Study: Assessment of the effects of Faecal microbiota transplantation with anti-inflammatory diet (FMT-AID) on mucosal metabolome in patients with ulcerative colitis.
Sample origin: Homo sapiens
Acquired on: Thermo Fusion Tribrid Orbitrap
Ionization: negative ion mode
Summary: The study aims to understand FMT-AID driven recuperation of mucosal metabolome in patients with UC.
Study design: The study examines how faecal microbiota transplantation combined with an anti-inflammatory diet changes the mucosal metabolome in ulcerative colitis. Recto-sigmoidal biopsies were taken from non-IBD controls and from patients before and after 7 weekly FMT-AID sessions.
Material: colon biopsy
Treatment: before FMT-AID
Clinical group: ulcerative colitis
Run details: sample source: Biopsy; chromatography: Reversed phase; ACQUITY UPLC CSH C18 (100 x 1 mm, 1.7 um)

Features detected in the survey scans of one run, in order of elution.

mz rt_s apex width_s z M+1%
417.2413 698 5.6e4 125 - -
605.4426 698 5.1e4 14 1 37
550.3517 698 4.7e4 11 - -
323.1688 698 3.7e4 80 - -
597.3051 698 3.3e4 43 1 36
737.3946 698 3.2e4 16 1 54
355.1950 698 2.9e4 50 - -
328.6639 698 2.8e4 39 - -
666.4412 698 2.6e4 25 1 59
401.2464 698 2.5e4 96 - -
598.5058 698 1.9e4 18 - -
311.1795 698 1.8e4 32 - -
584.5263 698 1.8e4 18 - -
744.5640 698 1.7e4 23 - -
325.2485 698 1.7e4 36 - -
654.4410 698 1.6e4 21 - -
311.1592 698 1.6e4 32 - -
323.2595 698 1.4e4 11 - -
525.3264 698 1.3e4 109 - -
311.2286 698 1.3e4 34 - -
516.3462 698 1.2e4 7 - -
539.3416 698 1.1e4 44 - -
304.2364 698 1.1e4 36 - -
812.5468 698 1.1e4 34 - -
497.2951 698 9.8e3 21 - -
557.2888 698 9.6e3 55 - -
210.0983 698 8.4e3 21 - -
370.2964 700 8.3e4 9 - -
309.1746 700 7.8e4 50 - -
580.3623 700 3.2e4 12 - -
360.2677 700 2.7e4 11 - -
462.3186 700 2.0e4 9 - -
265.1568 700 1.9e4 46 - -
495.2794 700 1.6e4 36 - -
597.4853 700 1.6e4 23 - -
641.4181 700 8.7e3 9 - -
592.2572 701 4.3e4 12 - -
562.2246 701 2.7e4 11 - -
325.1753 701 2.5e4 23 - -
598.2743 701 2.4e4 12 - -
660.2449 701 1.8e4 12 - -
311.1604 701 1.5e4 7 - -
174.9603 701 1.4e4 48 - -
541.3208 701 7.3e3 21 - -
508.3410 703 1.5e4 16 - -
174.9524 703 1.3e4 46 - -
359.2957 703 1.2e4 14 - -
515.3050 703 1.0e4 20 - -
112.0232 703 7.8e3 16 - -
492.3097 705 4.6e4 14 1 37
353.1426 705 4.0e4 9 - -
401.1480 705 3.7e4 12 - -
548.2974 705 3.5e4 12 - -
131.9472 705 3.0e4 68 - -
382.1454 705 2.6e4 14 - -
719.2740 705 1.8e4 11 - -
805.2197 705 1.6e4 11 - -
403.1436 705 1.5e4 12 - -
291.1641 705 1.4e4 87 - -
440.1509 705 1.4e4 9 - -
342.1830 705 1.2e4 105 - -
610.2678 705 1.2e4 7 - -
114.9491 705 8.8e3 25 - -
150.9344 705 8.2e3 14 - -
130.9834 705 7.7e3 12 - -
146.9232 707 1.1e5 25 - -
571.2891 707 3.7e4 43 - -
102.9333 707 3.6e4 37 - -
530.3254 707 3.3e4 20 - -
339.1639 707 2.7e4 53 - -
253.2174 707 2.1e4 21 - -
494.3254 707 1.8e4 12 - -
537.3265 707 1.6e4 41 - -
130.9411 707 1.5e4 23 - -
383.1754 707 1.4e4 7 - -
657.3319 707 1.3e4 48 - -
469.1580 707 1.3e4 21 - -
353.3061 707 1.3e4 12 - -
254.6230 707 1.3e4 48 - -
443.2479 707 1.1e4 12 - -
369.1744 707 1.1e4 39 - -
244.9479 707 1.1e4 53 - -
421.3088 707 1.0e4 12 - -
138.0195 707 9.2e3 7 - -
393.1719 709 9.0e4 36 1 19
407.1875 709 4.8e4 34 1 21
365.1405 709 3.1e4 30 - -
455.1424 709 2.5e4 28 - -
155.0016 709 1.9e4 46 - -
441.1268 709 1.8e4 30 - -
512.2690 709 1.6e4 59 - -
461.1592 709 1.5e4 28 - -
174.9814 709 1.3e4 39 - -
303.1354 709 1.3e4 46 - -
68.9955 709 1.2e4 149 - -
408.2159 709 1.2e4 43 - -
308.9072 709 1.0e4 32 - -
355.6694 709 8.1e3 11 - -
194.9243 710 8.5e4 43 - -
379.1562 710 7.0e4 34 1 24
148.9187 710 4.7e4 45 - -
243.9470 710 3.0e4 50 - -
160.9768 710 2.8e4 52 - -
333.1355 710 2.5e4 32 - -
176.9520 710 1.7e4 48 - -
288.9367 710 1.5e4 39 - -
312.9729 710 1.5e4 44 - -
246.9366 710 1.5e4 44 - -
104.9288 710 1.4e4 37 - -
506.3255 710 1.2e4 18 - -
523.1299 710 1.0e4 11 - -
528.2640 710 1.0e4 21 - -
520.2682 710 1.0e4 12 - -
307.0284 710 8.2e3 16 - -
159.9792 710 7.5e3 9 - -
450.2992 712 1.2e5 14 1 23
260.9164 712 6.4e4 44 - -
322.8869 712 6.3e4 30 - -
226.9661 712 2.8e4 48 - -
324.8825 712 2.4e4 28 - -
502.8597 712 2.3e4 28 - -
100.9354 712 1.8e4 11 - -
102.9377 712 1.8e4 66 - -
391.2621 712 1.7e4 9 - -
174.9605 712 1.6e4 28 - -
325.1984 712 1.5e4 36 - -
196.9219 712 1.2e4 28 - -
112.9877 712 1.0e4 16 - -
124.8944 712 1.0e4 32 - -
83.9307 712 1.0e4 52 - -
427.1112 712 8.1e3 16 - -
496.2683 714 2.6e4 46 - -
434.8721 714 2.3e4 21 - -
328.8896 714 2.3e4 39 - -
174.9515 714 1.8e4 76 - -
311.9346 714 1.8e4 44 - -
392.8700 714 1.8e4 27 - -
207.0122 714 1.7e4 32 - -
396.8769 714 1.3e4 39 - -
367.1587 714 1.3e4 39 - -
379.9219 714 1.3e4 41 - -
232.0003 714 1.1e4 30 - -
447.1438 714 1.0e4 11 - -
511.2566 714 9.5e3 16 - -
452.8448 714 9.5e3 12 - -
98.9390 716 1.1e5 75 - -
464.3147 716 6.0e4 14 1 23
259.0283 716 5.7e4 62 - -
133.9234 716 5.7e4 76 - -
390.8743 716 3.7e4 32 - -
91.0130 716 2.9e4 41 - -
148.9389 716 2.1e4 46 - -
570.8472 716 1.9e4 36 - -
218.9724 716 1.9e4 23 - -
100.9445 716 1.7e4 52 - -
115.9341 716 1.6e4 53 - -
134.9217 716 1.6e4 75 - -
115.9181 716 1.5e4 39 - -
257.9191 716 1.2e4 52 - -
388.8741 716 8.9e3 30 - -
440.8890 717 9.4e4 37 1 9
132.9424 717 8.8e4 69 - -
102.9318 717 7.5e4 73 - -
508.8765 717 4.6e4 43 - -
260.9023 717 4.1e4 48 - -
302.6336 717 3.5e4 41 - -
268.9071 717 3.3e4 14 - -
194.9058 717 3.3e4 14 - -
396.8912 717 2.7e4 34 - -
262.9119 717 2.6e4 41 - -
458.8617 717 2.5e4 32 - -
414.8899 717 1.9e4 28 - -
606.2746 717 1.7e4 48 - -
336.8947 717 1.6e4 11 - -
208.9215 717 1.5e4 28 - -
112.9987 717 1.4e4 50 - -
182.9000 717 1.4e4 57 - -
100.9224 717 1.3e4 37 - -
156.9964 717 1.3e4 39 - -
460.8572 717 1.1e4 30 - -
332.8766 717 1.1e4 7 - -
117.9361 717 1.0e4 60 - -
136.8721 719 1.1e5 14 - -
198.9227 719 1.0e5 14 - -
134.8751 719 9.9e4 14 - -
154.9327 719 8.8e4 12 - -
117.9189 719 6.9e4 78 - -
200.9196 719 5.8e4 14 - -
266.9103 719 5.4e4 16 - -
156.9296 719 5.1e4 14 - -
190.8908 719 4.9e4 14 - -
188.8938 719 4.8e4 14 - -
202.9184 719 3.9e4 14 - -
144.9039 719 3.7e4 12 - -
138.8691 719 3.7e4 14 - -
110.9429 719 3.5e4 12 - -
328.8807 719 3.3e4 14 - -
158.9284 719 3.3e4 14 - -
138.8708 719 3.2e4 14 - -
184.8579 719 3.1e4 12 - -
166.9941 719 3.0e4 30 - -
146.9008 719 2.8e4 14 - -
256.8814 719 2.8e4 12 - -
510.2532 719 2.7e4 46 - -
334.8977 719 2.7e4 14 - -
130.9290 719 2.5e4 78 - -
140.8678 719 2.4e4 11 - -
402.8851 719 2.3e4 12 - -
270.9059 719 2.2e4 14 - -
258.8784 719 2.2e4 14 - -
330.8776 719 2.0e4 12 - -
115.9069 719 2.0e4 50 - -
112.9398 719 1.9e4 11 - -
294.8854 719 1.7e4 75 - -
159.9468 719 1.7e4 34 - -
136.8944 719 1.6e4 50 - -
396.8683 719 1.6e4 11 - -
216.9767 719 1.6e4 21 - -
130.9411 719 1.5e4 30 - -
404.8820 719 1.5e4 9 - -
114.9385 719 1.5e4 11 - -
148.8996 719 1.4e4 9 - -
526.8490 719 1.4e4 28 - -
324.8690 719 1.4e4 11 - -
174.9306 719 1.3e4 68 - -
308.9697 719 1.2e4 14 - -
326.8658 719 1.2e4 12 - -
318.8520 719 1.1e4 9 - -
278.8750 719 1.0e4 23 - -
456.8622 719 8.9e3 12 - -
392.8567 719 8.1e3 9 - -
244.9716 721 6.8e4 23 - -
198.9316 721 6.2e4 43 - -
328.9038 721 4.6e4 43 - -
174.8272 721 3.0e4 16 - -
287.6119 721 1.7e4 28 - -
338.8934 721 1.1e4 7 - -
420.9069 721 1.0e4 20 - -
464.8786 721 1.0e4 16 - -
213.9639 721 9.9e3 16 - -
264.9345 721 8.8e3 18 - -
191.9188 721 8.0e3 12 - -
174.8290 723 5.6e4 16 - -
132.9483 723 2.3e4 71 - -
176.8260 723 1.7e4 16 - -
243.0334 723 9.6e3 32 - -
257.0491 723 9.3e3 21 - -
312.8583 723 9.0e3 21 - -
178.9632 723 8.4e3 41 - -
154.9741 725 6.5e4 34 - -
294.9538 725 3.0e4 30 - -
259.9338 725 2.4e4 39 - -
330.8993 725 1.7e4 46 - -
142.9289 725 1.6e4 73 - -
638.8348 725 1.2e4 32 - -
327.9213 725 1.1e4 50 - -
334.9689 725 1.1e4 12 - -
398.8867 725 9.9e3 30 - -
256.9916 725 8.1e3 9 - -
230.9559 726 8.5e4 46 - -
270.9709 726 3.9e4 23 - -
145.9235 726 3.5e4 91 - -
315.1274 726 1.9e4 27 - -
100.9259 726 1.9e4 84 - -
238.0776 726 1.6e4 28 - -
130.9475 726 1.3e4 18 - -
247.0647 726 1.2e4 20 - -
644.8516 726 1.2e4 37 - -
184.9503 726 1.1e4 20 - -
323.1247 726 1.1e4 18 - -
259.0102 726 1.0e4 16 - -
250.8876 726 8.4e3 50 - -
280.1040 726 7.7e3 30 - -
152.9784 728 7.7e4 48 - -
192.9934 728 6.2e4 27 - -
246.0751 728 4.9e4 23 - -
231.0515 728 4.6e4 25 - -
185.0383 728 3.8e4 25 - -
368.8898 728 3.3e4 60 - -
204.9566 728 2.3e4 30 - -
320.9533 728 2.1e4 23 - -
266.0180 728 2.0e4 27 - -
266.9192 728 1.4e4 34 - -
498.8477 728 1.2e4 50 - -
240.0751 728 1.1e4 11 - -
164.9985 728 1.1e4 21 - -
233.0671 728 1.0e4 16 - -
126.9791 728 9.5e3 27 - -
242.9759 730 3.6e4 27 - -
576.8641 730 3.3e4 43 - -
115.9232 730 1.7e4 46 - -
188.9028 730 1.6e4 41 - -
251.0309 730 1.3e4 28 - -
362.8727 730 1.3e4 68 - -
248.0725 730 1.1e4 28 - -
442.8940 730 1.0e4 48 - -
252.0387 730 9.7e3 12 - -
334.9066 730 8.7e3 23 - -
159.9793 730 7.6e3 23 - -
266.0362 732 5.2e4 25 2 21
233.0573 732 2.0e4 30 - -
280.9382 732 1.8e4 32 - -
258.0205 732 1.5e4 30 - -
236.0256 732 1.3e4 23 - -
115.9069 732 1.3e4 34 - -
116.9144 732 1.2e4 48 - -
266.0532 732 1.0e4 23 - -
169.0142 732 9.4e3 30 - -
181.9766 732 8.3e3 23 - -
202.9970 733 7.8e4 27 2 15
267.0440 733 6.9e4 28 2 23
185.9112 733 2.8e4 28 - -
284.8778 733 2.3e4 28 - -
234.9119 733 2.0e4 78 - -
254.0543 733 1.9e4 27 - -
253.9188 733 1.6e4 71 - -
240.0807 733 1.6e4 174 - -
582.8810 733 1.5e4 41 - -
430.8603 733 1.2e4 62 - -
370.8867 733 1.1e4 64 - -
314.8741 733 1.1e4 73 - -
199.9318 733 8.0e3 11 - -
215.9218 735 1.1e5 30 - -
232.5611 735 4.6e4 30 - -
300.9023 735 4.0e4 80 - -
514.8935 735 3.3e4 52 - -
306.9192 735 3.0e4 66 - -
306.9377 735 2.6e4 32 - -
202.9610 735 1.4e4 32 - -
374.9066 735 1.4e4 55 - -
308.9164 735 1.1e4 32 - -
195.9533 735 1.1e4 50 - -
395.9087 735 8.9e3 25 - -
520.9105 735 8.1e3 20 - -
152.0828 735 7.9e3 14 - -
140.9859 737 9.6e4 64 - -
256.9553 737 6.9e4 55 - -
228.9603 737 4.1e4 53 - -
207.9676 737 1.9e4 48 - -
302.8993 737 1.6e4 76 - -
216.9220 737 1.1e4 27 - -
164.0716 737 1.1e4 158 - -
122.9754 737 8.3e3 27 - -
323.0287 737 7.6e3 16 - -
238.9318 739 3.8e4 66 - -
150.9828 739 2.4e4 50 - -
297.0364 739 1.2e4 25 - -
314.0554 739 9.3e3 34 - -
436.8771 741 2.0e4 48 - -
339.8780 741 1.3e4 43 - -
112.0515 741 1.3e4 146 - -
504.8647 741 1.1e4 36 - -
566.8353 741 1.0e4 25 - -
235.8582 741 8.2e3 36 - -
331.8463 741 8.2e3 9 - -
357.9218 741 8.0e3 12 - -
289.8955 741 7.7e3 20 - -
296.8904 741 7.7e3 39 - -
109.0293 741 7.3e3 9 - -
240.9288 742 1.3e4 87 - -
358.8610 742 7.7e3 34 - -
203.0866 742 7.0e3 12 - -
104.9537 744 6.1e4 84 - -
282.0291 744 9.6e3 23 - -
349.9067 744 9.5e3 41 - -
292.4625 744 9.1e3 27 - -
346.0561 744 7.8e3 21 - -
225.1133 744 7.0e3 16 - -
91.0015 746 3.1e4 9 - -
174.9605 746 1.0e4 14 - -
237.0617 746 9.6e3 21 - -
243.8900 746 8.9e3 52 - -
138.9801 748 2.7e4 71 - -
289.9340 748 1.7e4 60 - -
281.8636 748 1.0e4 60 - -
136.9322 748 8.5e3 37 - -
176.8842 748 8.3e3 52 - -
177.9030 748 8.0e3 23 - -
232.9148 749 5.8e4 85 - -
177.9569 749 3.3e4 66 - -
136.9644 749 1.8e4 60 - -
136.8629 749 1.5e4 28 - -
279.8667 749 1.3e4 37 - -
324.5293 749 1.2e4 93 - -
329.8492 749 1.1e4 41 - -
146.9829 749 9.8e3 69 - -
228.9967 749 8.3e3 34 - -
225.0170 749 7.4e3 23 - -
121.9439 751 2.5e4 78 - -
226.9963 751 1.7e4 62 - -
233.8611 751 1.2e4 46 - -
446.0722 751 8.3e3 27 - -
134.8945 753 1.2e5 64 - -
166.9243 753 5.9e4 89 - -
170.8708 753 1.7e4 82 - -
207.0147 753 1.6e4 62 - -
112.9990 753 1.6e4 46 - -
271.9295 753 1.4e4 66 - -
222.9473 753 1.1e4 57 - -
450.0802 753 9.5e3 28 - -
